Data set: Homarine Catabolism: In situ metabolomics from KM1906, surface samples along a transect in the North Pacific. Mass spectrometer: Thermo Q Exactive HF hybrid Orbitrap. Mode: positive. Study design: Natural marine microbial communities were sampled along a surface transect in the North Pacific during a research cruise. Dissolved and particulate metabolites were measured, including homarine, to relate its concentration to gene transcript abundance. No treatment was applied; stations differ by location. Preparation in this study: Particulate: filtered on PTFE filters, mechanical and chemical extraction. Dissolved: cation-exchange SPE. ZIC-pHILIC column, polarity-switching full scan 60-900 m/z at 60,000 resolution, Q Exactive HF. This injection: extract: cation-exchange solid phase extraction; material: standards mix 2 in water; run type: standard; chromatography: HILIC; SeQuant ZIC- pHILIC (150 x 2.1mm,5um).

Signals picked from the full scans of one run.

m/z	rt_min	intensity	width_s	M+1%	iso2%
101.060	0.05	1.0e6	4	-	-
97.029	0.05	8.3e5	6	-	-
71.050	0.05	7.5e5	4	-	-
93.022	0.05	4.8e5	21	-	-
81.071	0.05	3.7e5	4	-	-
97.065	0.05	3.7e5	4	-	-
113.060	0.05	3.0e5	4	-	-
99.045	0.05	2.5e5	4	-	-
136.022	0.05	2.3e5	14	-	-
111.081	0.05	2.2e5	6	-	-
93.071	0.05	2.2e5	4	-	-
127.075	0.05	2.2e5	6	-	-
214.090	0.07	6.2e8	4	10	5
231.116	0.07	6.4e7	3	10	5
158.027	0.07	4.9e7	4	7	4
141.001	0.07	1.6e7	4	7	2
95.050	0.07	7.9e6	4	8	-
228.069	0.07	7.8e6	4	10	-
60.045	0.07	6.5e6	3	-	-
230.085	0.07	6.0e6	4	-	-
212.074	0.07	5.1e6	4	11	-
210.059	0.07	3.2e6	4	-	-
61.040	0.07	2.7e6	3	-	-
105.045	0.07	2.0e6	4	-	-
170.027	0.07	1.8e6	4	-	-
100.076	0.07	1.5e6	5	-	-
219.048	0.07	1.4e6	4	-	-
74.061	0.07	1.1e6	4	-	-
102.092	0.07	9.6e5	12	-	-
171.149	0.07	8.5e5	4	-	-
226.054	0.07	7.9e5	6	-	-
391.285	0.07	7.0e5	4	29	-
109.102	0.07	5.8e5	6	-	-
116.071	0.07	4.7e5	4	-	-
184.043	0.07	4.6e5	5	-	-
99.056	0.07	4.6e5	4	-	-
155.107	0.07	4.1e5	5	-	-
139.112	0.07	4.1e5	6	-	-
102.055	0.07	4.0e5	4	-	-
167.107	0.07	3.9e5	5	-	-
157.086	0.07	3.8e5	5	-	-
159.027	0.07	3.8e5	7	-	-
129.091	0.07	3.4e5	6	-	-
153.128	0.07	2.6e5	7	-	-
124.040	0.07	2.4e5	6	-	-
171.138	0.07	2.4e5	4	-	-
185.154	0.07	2.4e5	7	-	-
155.071	0.07	2.4e5	4	-	-
91.042	0.07	2.0e5	5	-	-
108.045	0.07	2.0e5	6	-	-
88.076	0.08	3.6e7	3	-	-
72.082	0.08	1.3e7	3	-	-
114.092	0.08	7.7e6	3	-	-
70.066	0.08	6.8e6	3	-	-
100.113	0.08	4.8e6	5	-	-
149.024	0.08	3.4e6	4	9	-
85.077	0.08	2.4e6	3	-	-
86.061	0.08	2.4e6	4	-	-
102.128	0.08	1.3e6	4	-	-
177.055	0.08	1.3e6	4	-	-
94.066	0.08	1.2e6	5	-	-
226.180	0.08	9.0e5	3	-	-
244.191	0.08	7.1e5	3	-	-
80.050	0.08	6.9e5	16	-	-
100.051	0.08	6.5e5	3	-	-
84.081	0.08	5.0e5	5	-	-
144.139	0.08	4.6e5	3	-	-
131.118	0.08	4.3e5	7	-	-
383.400	0.10	3.8e5	10	-	-
74.097	0.12	2.1e7	9	4	-
87.092	0.12	1.8e6	4	5	-
128.954	0.12	3.5e5	3	-	-
130.159	0.12	3.0e5	59	-	-
227.176	0.12	2.1e5	3	-	-
89.108	0.13	2.9e5	38	-	-
194.085	0.15	4.7e5	34	-	-
167.155	0.15	2.4e5	8	-	-
324.078	0.15	2.1e5	13	-	-
339.265	0.16	5.3e5	39	20	4
284.197	0.16	5.0e5	72	-	-
520.356	0.16	3.7e5	13	-	-
149.014	0.16	2.9e5	20	-	-
296.046	0.24	2.0e6	94	-	-
341.104	0.24	2.8e5	71	-	-
269.035	0.24	2.1e5	93	-	-
100.076	0.70	3.2e5	48	-	-
112.062	1.39	2.1e5	12	-	-
547.250	1.47	4.1e5	11	41	10
592.308	1.47	2.1e5	10	45	-
396.260	1.54	3.8e5	9	20	-
352.233	1.55	3.5e6	9	18	2
418.192	1.55	7.6e5	13	32	-
463.250	1.55	6.2e5	14	30	6
380.265	1.55	3.5e5	9	17	-
335.207	1.55	3.1e5	9	17	-
404.207	1.57	5.2e5	13	26	-
387.181	1.57	4.4e5	12	-	-
432.239	1.57	3.6e5	13	35	-
408.223	1.57	3.2e5	9	20	-
376.181	1.57	2.4e5	14	22	-
380.192	1.57	2.3e5	9	19	-
489.229	1.57	2.3e5	14	36	-
404.177	1.57	2.0e5	16	-	-
205.144	1.58	2.6e5	10	14	-
388.183	1.58	1.9e5	18	22	-
248.113	1.62	5.4e5	9	11	-
234.134	1.63	8.1e5	14	-	-
308.207	1.63	3.8e5	10	20	-
234.098	1.63	3.8e5	8	-	-
444.171	1.63	3.4e5	15	-	-
159.102	1.63	3.2e5	9	-	-
319.145	1.63	2.1e5	13	25	-
333.124	1.63	1.9e5	14	25	-
276.145	1.63	1.9e5	10	-	-
220.118	1.65	5.1e5	18	-	-
264.181	1.66	2.4e5	14	18	-
217.160	1.66	2.2e5	9	-	-
221.185	1.68	8.2e5	9	11	-
260.150	1.68	6.1e5	8	15	-
259.124	1.68	6.0e5	22	22	-
251.186	1.68	4.6e5	9	15	-
133.086	1.68	4.5e5	14	8	-
262.165	1.68	3.9e5	15	14	-
268.212	1.68	3.0e5	8	-	-
289.134	1.69	5.4e6	13	21	2
334.192	1.69	4.0e6	12	24	2
207.159	1.69	2.8e6	9	12	-
224.186	1.69	1.6e6	8	10	-
306.161	1.69	1.2e6	11	21	-
130.087	1.69	6.3e5	17	8	-
217.107	1.69	4.6e5	15	15	-
362.223	1.69	2.1e5	11	20	-
158.154	1.69	1.9e5	193	-	-
130.065	1.71	3.4e6	15	7	-
294.192	1.71	7.7e5	8	17	-
218.103	1.71	3.0e5	9	-	-
151.097	1.71	2.7e5	9	-	-
131.069	1.71	2.4e5	15	-	-
204.087	1.72	5.6e6	7	9	1
278.160	1.72	3.0e6	7	13	2
115.076	1.72	2.5e6	12	6	-
87.045	1.72	1.5e6	16	5	-
250.129	1.72	1.2e6	7	12	-
232.118	1.72	1.1e6	9	12	-
225.196	1.72	8.0e5	13	14	-
85.029	1.72	6.7e5	14	-	-
163.133	1.72	6.2e5	15	12	-
145.086	1.72	5.1e5	12	10	-
255.084	1.72	4.3e5	6	-	-
190.087	1.72	3.1e5	9	-	-
347.187	1.72	2.0e5	11	-	-
233.102	1.74	1.1e6	7	11	-
84.045	1.74	3.3e5	17	-	-
147.066	1.74	2.9e5	6	-	-
101.024	1.74	2.2e5	6	-	-
129.055	1.74	2.2e5	8	-	-
173.081	1.74	2.1e5	22	-	-
275.118	1.75	3.2e6	14	20	-
116.071	1.75	3.9e5	19	-	-
434.187	1.75	2.5e5	17	32	-
320.171	1.77	8.1e5	17	17	-
158.060	1.77	2.9e5	14	-	-
219.123	1.77	2.2e5	7	-	-
322.187	1.78	4.5e6	8	16	2
294.155	1.78	1.7e6	8	13	-
277.129	1.78	9.5e5	8	13	-
299.111	1.78	5.4e5	8	13	-
191.092	1.78	2.0e5	8	-	-
292.139	1.80	6.8e5	18	16	-
248.096	1.81	3.1e6	8	10	4
206.082	1.81	1.3e6	9	12	-
319.108	1.81	8.7e5	26	21	-
246.134	1.81	5.6e5	8	13	-
306.119	1.81	4.6e5	7	12	-
364.166	1.81	2.7e5	16	24	-
203.092	1.81	2.7e5	18	-	-
188.092	1.81	2.6e5	8	-	-
287.118	1.81	2.3e5	15	15	-
117.055	1.81	2.2e5	13	-	-
291.113	1.83	6.6e6	14	19	2
223.125	1.83	2.6e6	12	14	-
217.078	1.83	8.0e5	10	16	-
280.176	1.83	6.6e5	7	25	-
336.171	1.83	4.5e5	13	23	14
301.098	1.83	3.0e5	22	26	-
311.103	1.83	2.4e5	9	21	-
313.095	1.84	2.2e5	12	16	-
263.118	1.86	4.7e5	14	21	-
137.164	1.88	1.3e7	7	3	-
133.139	1.88	3.9e6	7	8	2
101.060	1.88	2.0e6	9	5	-
138.167	1.88	9.7e5	7	5	-
134.145	1.88	8.1e5	7	8	-
132.132	1.88	4.2e5	6	-	-
289.098	1.88	3.3e5	15	22	-
136.157	1.88	3.0e5	8	-	-
264.145	1.89	1.6e6	6	13	-
236.113	1.89	1.0e6	6	10	-
303.113	1.89	3.8e5	16	24	-
241.069	1.89	3.3e5	7	12	-
